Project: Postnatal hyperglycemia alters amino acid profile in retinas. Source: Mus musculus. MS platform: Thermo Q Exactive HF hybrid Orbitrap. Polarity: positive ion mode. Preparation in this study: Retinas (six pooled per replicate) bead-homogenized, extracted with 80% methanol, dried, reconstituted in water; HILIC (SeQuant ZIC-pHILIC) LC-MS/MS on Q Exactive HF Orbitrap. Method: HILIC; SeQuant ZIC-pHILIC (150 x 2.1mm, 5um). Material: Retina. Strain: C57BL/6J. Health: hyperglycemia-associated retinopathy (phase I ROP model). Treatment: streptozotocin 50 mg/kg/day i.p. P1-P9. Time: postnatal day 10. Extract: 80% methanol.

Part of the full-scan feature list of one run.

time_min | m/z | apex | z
19.00 | 297.041 | 3.9e4 | -
19.05 | 231.069 | 1.6e5 | 1
19.05 | 130.113 | 6.3e4 | -
19.07 | 147.144 | 2.5e5 | 1
19.09 | 130.059 | 8.4e4 | -
19.12 | 170.098 | 1.2e5 | -
19.12 | 311.035 | 5.1e4 | -
19.14 | 147.081 | 3.5e5 | 1
19.14 | 266.078 | 1.1e5 | 1
19.14 | 267.062 | 4.0e4 | -
19.14 | 112.076 | 4.0e4 | -
19.14 | 84.067 | 3.7e4 | -
19.14 | 212.039 | 3.5e4 | -
19.16 | 185.068 | 4.3e4 | -
19.16 | 301.232 | 3.7e4 | -
19.16 | 233.915 | 3.6e4 | -
19.18 | 226.086 | 1.1e5 | -
19.18 | 230.095 | 6.0e4 | -
19.20 | 129.102 | 3.5e5 | 1
19.20 | 293.218 | 2.5e5 | 1
19.20 | 148.110 | 2.3e5 | 1
19.20 | 267.112 | 1.5e5 | 1
19.20 | 359.164 | 1.5e5 | -
19.20 | 331.165 | 8.2e4 | -
19.20 | 289.053 | 8.1e4 | -
19.20 | 353.147 | 7.1e4 | -
19.20 | 225.052 | 6.8e4 | -
19.23 | 154.124 | 1.5e5 | -
19.23 | 177.109 | 1.4e5 | -
19.23 | 315.200 | 1.2e5 | 1
19.23 | 337.182 | 1.1e5 | 1
19.23 | 257.153 | 6.2e4 | -
19.23 | 154.130 | 4.0e4 | -
19.23 | 212.151 | 3.8e4 | -
19.25 | 90.095 | 3.0e5 | -
19.25 | 257.932 | 9.6e4 | -
19.25 | 289.044 | 3.8e4 | -
19.25 | 527.252 | 3.4e4 | -
19.25 | 147.177 | 3.4e4 | -
19.27 | 366.214 | 5.0e4 | -
19.27 | 199.117 | 4.7e4 | -
19.29 | 128.071 | 1.7e5 | -
19.29 | 199.091 | 5.0e4 | -
19.29 | 117.103 | 3.6e4 | -
19.34 | 102.092 | 1.8e5 | -
19.34 | 100.076 | 8.7e4 | -
19.36 | 99.092 | 1.5e5 | -
19.36 | 291.024 | 4.1e4 | -
19.43 | 147.081 | 1.3e5 | -
19.45 | 337.899 | 1.3e5 | -
19.45 | 354.925 | 6.6e4 | -
19.64 | 252.163 | 2.1e5 | 2
19.70 | 239.932 | 5.2e4 | -
19.73 | 142.948 | 1.9e5 | -
19.73 | 105.103 | 3.4e4 | -
19.75 | 217.950 | 6.5e4 | -
19.75 | 142.939 | 5.8e4 | -
19.75 | 218.984 | 4.9e4 | -
19.75 | 220.925 | 4.1e4 | -
19.77 | 127.073 | 1.5e5 | -
19.77 | 164.930 | 1.3e5 | -
19.87 | 175.077 | 1.8e5 | -
19.93 | 175.160 | 1.8e5 | -
20.00 | 175.161 | 2.7e5 | -
20.00 | 175.078 | 2.4e5 | -
20.05 | 175.076 | 3.9e5 | -
20.09 | 158.092 | 1.6e5 | 1
20.11 | 175.160 | 4.3e5 | 1
20.11 | 219.083 | 2.7e5 | 1
20.11 | 188.176 | 1.1e5 | 1
20.13 | 386.206 | 1.5e5 | 1
20.13 | 276.074 | 5.9e4 | -
20.13 | 162.984 | 5.5e4 | -
20.16 | 219.108 | 3.5e5 | 1
20.16 | 116.071 | 3.0e5 | 1
20.16 | 254.092 | 9.4e4 | -
20.16 | 185.173 | 8.7e4 | -
20.18 | 349.230 | 1.7e5 | 1
20.18 | 184.130 | 1.1e5 | -
20.18 | 359.239 | 7.5e4 | -
20.18 | 229.117 | 5.9e4 | -
20.18 | 229.091 | 5.5e4 | -
20.18 | 259.075 | 4.9e4 | -
20.20 | 175.076 | 4.1e5 | 1
20.20 | 184.124 | 4.1e5 | -
20.20 | 207.109 | 1.3e5 | -
20.20 | 319.030 | 4.1e4 | -
20.20 | 122.085 | 4.0e4 | -
20.20 | 317.059 | 4.0e4 | -
20.20 | 295.077 | 3.5e4 | -
20.25 | 130.098 | 4.0e5 | -
20.25 | 185.172 | 8.5e4 | -
20.31 | 175.078 | 3.3e5 | -
20.31 | 185.081 | 8.2e4 | -
20.31 | 70.066 | 5.3e4 | -
20.38 | 127.098 | 1.7e5 | -
20.38 | 138.105 | 6.5e4 | -
20.44 | 175.076 | 2.2e5 | -
20.63 | 97.992 | 4.3e5 | -
20.63 | 175.160 | 4.6e4 | -
21.41 | 140.021 | 4.2e4 | -
21.44 | 96.958 | 1.0e5 | -
21.44 | 238.898 | 3.5e4 | -
21.50 | 180.044 | 2.2e5 | -
21.57 | 137.984 | 2.6e5 | -
21.87 | 105.103 | 4.1e4 | -
22.06 | 304.937 | 4.5e4 | -
22.22 | 157.028 | 4.1e4 | -
22.29 | 157.170 | 1.7e5 | -
22.36 | 136.950 | 9.0e4 | -
22.59 | 382.316 | 3.4e4 | -
22.61 | 203.956 | 1.5e5 | -
22.75 | 197.017 | 3.9e4 | -
23.02 | 162.929 | 1.9e5 | -
23.05 | 143.040 | 1.8e5 | -
23.07 | 119.040 | 9.3e4 | -
23.07 | 164.921 | 6.9e4 | -
23.23 | 202.921 | 3.4e5 | -
23.28 | 204.913 | 4.5e4 | -
23.40 | 186.912 | 4.7e4 | -
23.42 | 226.904 | 3.7e4 | -
23.60 | 181.939 | 3.4e4 | -
23.88 | 268.893 | 1.8e5 | -
23.90 | 374.858 | 5.3e4 | -
23.90 | 250.051 | 5.1e4 | -
23.92 | 308.886 | 7.6e4 | -
24.23 | 128.979 | 7.6e4 | -
24.33 | 128.927 | 2.2e5 | -
24.35 | 128.980 | 2.2e5 | -
24.38 | 579.865 | 7.5e4 | -
24.40 | 168.907 | 4.6e4 | -
24.46 | 256.058 | 1.0e5 | -
24.46 | 168.906 | 9.3e4 | -
24.46 | 212.032 | 9.3e4 | -
24.46 | 169.949 | 9.0e4 | -
24.46 | 884.795 | 8.8e4 | 1
24.46 | 789.821 | 7.0e4 | -
24.46 | 643.839 | 4.7e4 | -
24.46 | 685.830 | 4.6e4 | -
24.46 | 873.804 | 4.4e4 | -
24.46 | 926.786 | 4.3e4 | 1
24.46 | 614.811 | 4.0e4 | -
24.46 | 895.785 | 3.8e4 | -
24.46 | 822.794 | 3.4e4 | -
24.49 | 128.979 | 2.6e5 | -
24.49 | 663.848 | 1.1e5 | -
24.51 | 862.812 | 4.5e4 | -
24.53 | 442.901 | 4.0e5 | 1
24.53 | 464.883 | 3.9e5 | -
24.53 | 252.928 | 3.7e5 | -
24.53 | 380.874 | 3.4e5 | -
24.53 | 548.865 | 3.1e5 | -
24.53 | 632.848 | 2.1e5 | 1
24.53 | 446.846 | 1.9e5 | -
24.53 | 424.864 | 1.9e5 | -
24.53 | 694.848 | 1.8e5 | -
24.53 | 716.830 | 1.8e5 | -
24.53 | 621.857 | 1.3e5 | 1
24.53 | 314.902 | 1.3e5 | -
24.53 | 674.839 | 9.4e4 | -
24.53 | 654.829 | 9.4e4 | -
24.53 | 508.847 | 8.1e4 | -
24.53 | 758.821 | 7.2e4 | 1
24.53 | 842.804 | 6.2e4 | -
24.53 | 537.874 | 5.9e4 | -
24.53 | 601.847 | 5.6e4 | -
24.53 | 530.829 | 5.2e4 | -
24.53 | 166.975 | 4.7e4 | -
24.53 | 484.895 | 3.6e4 | -
24.55 | 610.866 | 2.8e5 | 1
24.55 | 170.950 | 7.7e4 | -
24.55 | 552.810 | 7.2e4 | -
24.55 | 915.795 | 4.0e4 | -
24.57 | 234.077 | 3.0e5 | -
24.57 | 486.864 | 2.3e5 | 1
24.57 | 778.830 | 9.9e4 | -
24.57 | 190.954 | 9.6e4 | -
24.57 | 234.982 | 5.3e4 | -
24.57 | 738.812 | 5.0e4 | -
24.57 | 968.777 | 4.8e4 | -
24.57 | 696.820 | 3.7e4 | -
24.57 | 296.051 | 3.5e4 | -
24.60 | 104.009 | 1.7e5 | -
24.60 | 169.980 | 1.6e5 | -
24.60 | 570.847 | 1.2e5 | -
24.60 | 486.839 | 8.8e4 | -
24.60 | 590.856 | 6.9e4 | -
24.60 | 381.903 | 6.7e4 | -
24.60 | 209.972 | 6.2e4 | -
24.60 | 420.867 | 5.3e4 | -
24.60 | 592.829 | 5.1e4 | -
24.60 | 275.939 | 4.3e4 | -
24.60 | 354.895 | 4.0e4 | -
24.60 | 946.795 | 3.6e4 | -
24.62 | 128.928 | 4.3e5 | -
24.62 | 147.998 | 3.2e5 | -
24.62 | 168.986 | 8.5e4 | -
24.62 | 234.984 | 4.4e4 | -
24.62 | 727.821 | 4.1e4 | -
24.62 | 811.803 | 3.7e4 | -
